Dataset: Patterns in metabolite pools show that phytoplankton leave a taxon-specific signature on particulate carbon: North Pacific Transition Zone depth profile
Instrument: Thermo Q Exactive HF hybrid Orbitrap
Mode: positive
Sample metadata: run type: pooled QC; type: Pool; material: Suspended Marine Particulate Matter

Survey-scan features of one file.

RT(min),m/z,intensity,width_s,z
12.23,292.063,4.4e4,7,-
12.23,333.081,3.5e4,59,-
12.23,357.026,3.0e4,5,-
12.25,166.082,1.5e5,32,-
12.25,165.008,1.4e5,34,-
12.25,414.990,1.3e5,74,-
12.25,373.093,9.1e4,14,-
12.25,115.087,8.2e4,61,-
12.25,315.999,5.6e4,24,-
12.25,336.096,5.1e4,7,-
12.25,277.199,4.2e4,114,-
12.25,398.994,4.0e4,57,-
12.25,128.071,3.3e4,117,-
12.25,139.098,3.3e4,56,-
12.25,161.096,3.1e4,21,-
12.25,136.076,2.9e4,14,-
12.26,126.077,5.7e4,167,-
12.26,213.094,5.4e4,16,-
12.26,375.960,4.0e4,61,-
12.26,314.908,3.3e4,7,-
12.26,205.108,3.3e4,11,-
12.28,285.144,1.2e5,11,2
12.28,148.106,4.1e4,131,-
12.28,145.064,3.3e4,38,-
12.29,313.044,4.6e4,21,-
12.29,190.097,3.4e4,120,-
12.29,183.046,3.2e4,14,-
12.29,137.056,3.0e4,8,-
12.34,135.092,4.0e4,65,-
12.34,164.611,3.4e4,6,-
12.34,146.117,3.2e4,17,-
12.35,416.986,6.5e4,52,-
12.35,162.112,3.6e4,37,-
12.37,63.058,8.3e4,26,-
12.37,203.036,3.3e4,5,-
12.38,400.244,1.6e5,208,-
12.38,162.076,4.9e4,9,-
12.38,649.883,3.8e4,18,-
12.38,190.050,3.8e4,78,-
12.38,241.024,3.3e4,58,-
12.38,286.976,3.0e4,24,-
12.38,223.987,3.0e4,11,-
12.38,123.394,3.0e4,6,-
12.38,256.263,2.9e4,21,-
12.38,122.689,2.9e4,6,-
12.40,109.101,3.6e4,94,-
12.40,279.019,3.0e4,15,-
12.44,419.161,3.0e4,7,-
12.44,60.058,2.9e4,17,-
12.47,130.123,4.7e4,69,-
12.47,170.092,3.0e4,7,-
12.49,156.138,3.3e4,11,-
12.49,128.107,3.0e4,23,-
12.49,138.091,3.0e4,26,-
12.49,150.091,2.9e4,9,-
12.50,372.190,1.4e5,10,-
12.50,89.116,1.1e5,70,-
12.50,265.080,4.2e4,17,-
12.50,163.525,4.1e4,30,-
12.50,384.221,4.1e4,28,-
12.50,243.016,3.3e4,9,-
12.52,140.118,3.6e4,44,-
12.52,162.112,3.2e4,12,-
12.52,74.072,3.1e4,5,-
12.53,157.097,3.2e4,51,-
12.53,231.123,2.9e4,18,-
12.53,96.081,2.9e4,31,-
12.55,127.070,3.1e4,42,-
12.56,114.103,8.9e4,67,-
12.56,238.067,5.5e4,8,-
12.56,195.121,4.8e4,96,-
12.56,267.976,3.7e4,87,-
12.56,208.039,3.4e4,66,-
12.56,167.081,3.2e4,12,-
12.56,115.095,2.9e4,28,-
12.59,151.087,1.3e5,76,-
12.59,175.083,1.1e5,8,-
12.61,73.077,1.3e5,37,-
12.61,353.207,3.5e4,36,-
12.62,587.248,4.3e4,74,-
12.62,179.093,2.9e4,35,-
12.64,269.035,3.5e4,35,-
12.64,223.987,3.2e4,78,-
12.64,279.019,3.0e4,9,-
12.65,178.082,6.1e4,90,-
12.65,137.071,6.0e4,51,-
12.65,183.073,5.9e4,171,-
12.65,414.980,5.6e4,30,-
12.65,164.611,4.3e4,67,-
12.65,286.976,4.0e4,5,-
12.65,111.039,3.7e4,28,-
12.65,193.108,3.4e4,39,-
12.65,130.134,3.1e4,25,-
12.65,136.062,3.1e4,7,-
12.65,243.207,2.8e4,19,-
12.67,189.062,4.3e4,37,-
12.67,523.895,3.6e4,27,-
12.67,122.689,3.0e4,68,-
12.67,100.051,3.0e4,25,-
12.69,85.051,4.4e4,105,-
12.69,142.007,2.9e4,19,-
12.70,120.102,3.1e4,6,-
12.72,398.994,4.6e4,47,-
12.72,280.002,3.6e4,37,-
12.72,119.084,2.9e4,44,-
12.72,141.000,2.8e4,9,-
12.73,502.915,3.7e4,39,-
12.73,196.144,3.4e4,43,-
12.73,256.263,3.2e4,30,-
12.73,270.279,3.1e4,35,-
12.73,314.908,3.1e4,101,-
12.75,178.097,2.9e4,17,-
12.75,156.138,2.8e4,12,-
12.76,158.154,4.6e4,72,-
12.76,180.054,4.4e4,72,-
12.76,144.102,3.1e4,28,-
12.76,182.129,3.0e4,14,-
12.79,115.059,1.2e5,13,-
12.79,270.011,1.2e5,174,-
12.79,105.043,9.9e4,68,-
12.79,731.853,3.1e4,17,-
12.79,187.108,3.0e4,6,-
12.79,711.881,2.9e4,20,-
12.79,650.884,2.9e4,25,-
12.79,395.008,2.8e4,40,-
12.81,122.071,8.6e4,208,-
12.81,243.016,3.3e4,7,-
12.82,116.082,3.1e4,13,-
12.87,112.051,7.9e4,109,-
12.87,227.481,3.6e4,32,-
12.90,139.050,3.5e4,17,-
12.90,308.990,3.3e4,17,-
12.90,712.878,3.3e4,5,-
12.90,142.123,3.0e4,12,-
12.92,312.909,7.0e4,131,-
12.92,177.055,3.9e4,6,-
12.92,161.096,3.4e4,51,-
12.92,122.060,3.1e4,63,-
12.93,243.016,4.4e4,9,-
12.93,626.909,4.1e4,70,-
12.95,649.883,4.8e4,17,-
12.95,169.108,2.9e4,13,-
12.98,142.048,3.3e4,14,-
12.98,145.076,3.1e4,5,-
12.99,105.954,9.3e4,118,-
13.02,224.037,6.4e4,30,-
13.02,125.020,4.9e4,57,-
13.02,85.040,3.6e4,54,-
13.02,91.030,3.5e4,43,-
13.02,195.088,3.3e4,43,-
13.04,91.095,4.2e4,147,-
13.04,126.035,3.9e4,145,-
13.04,440.996,3.4e4,29,-
13.04,192.138,3.1e4,15,-
13.04,243.207,3.0e4,16,-
13.05,267.061,5.3e4,9,-
13.05,109.101,3.6e4,104,-
13.05,95.047,3.2e4,4,-
13.05,184.037,3.0e4,33,-
13.07,311.051,3.7e4,4,-
13.07,126.091,3.3e4,52,-
13.08,209.048,4.7e4,107,-
13.08,415.981,3.0e4,49,-
13.10,384.221,3.6e4,42,-
13.10,193.108,3.5e4,52,-
13.10,186.055,3.3e4,6,-
13.10,223.057,3.2e4,6,-
13.10,128.107,2.8e4,24,-
13.11,354.940,1.0e5,173,-
13.11,142.002,4.8e4,210,-
13.11,118.035,4.4e4,46,-
13.11,130.050,3.7e4,87,-
13.11,353.207,3.3e4,28,-
13.11,100.087,3.1e4,54,-
13.11,241.004,2.9e4,22,-
13.11,114.055,2.8e4,19,-
13.13,115.060,8.1e4,10,-
13.13,540.211,7.4e4,55,-
13.13,82.066,2.8e4,7,-
13.14,174.124,4.0e4,92,-
13.14,175.098,3.0e4,16,-
13.17,96.056,4.3e4,174,-
13.17,143.154,3.0e4,22,-
13.19,173.031,1.2e5,8,-
13.19,92.071,5.0e4,106,-
13.19,277.053,3.5e4,8,-
13.19,127.025,3.3e4,8,-
13.20,414.989,7.0e4,22,-
13.20,313.143,4.8e4,142,-
13.20,499.951,4.3e4,163,-
13.20,209.070,3.8e4,40,-
13.20,119.084,3.4e4,21,-
13.22,394.007,5.3e4,33,-
13.22,373.962,4.1e4,43,-
13.22,144.102,3.1e4,29,-
13.22,184.057,3.0e4,10,-
13.23,416.986,3.4e4,12,-
13.23,178.098,3.3e4,64,-
13.23,182.129,2.8e4,13,-
13.25,97.065,3.0e4,22,-
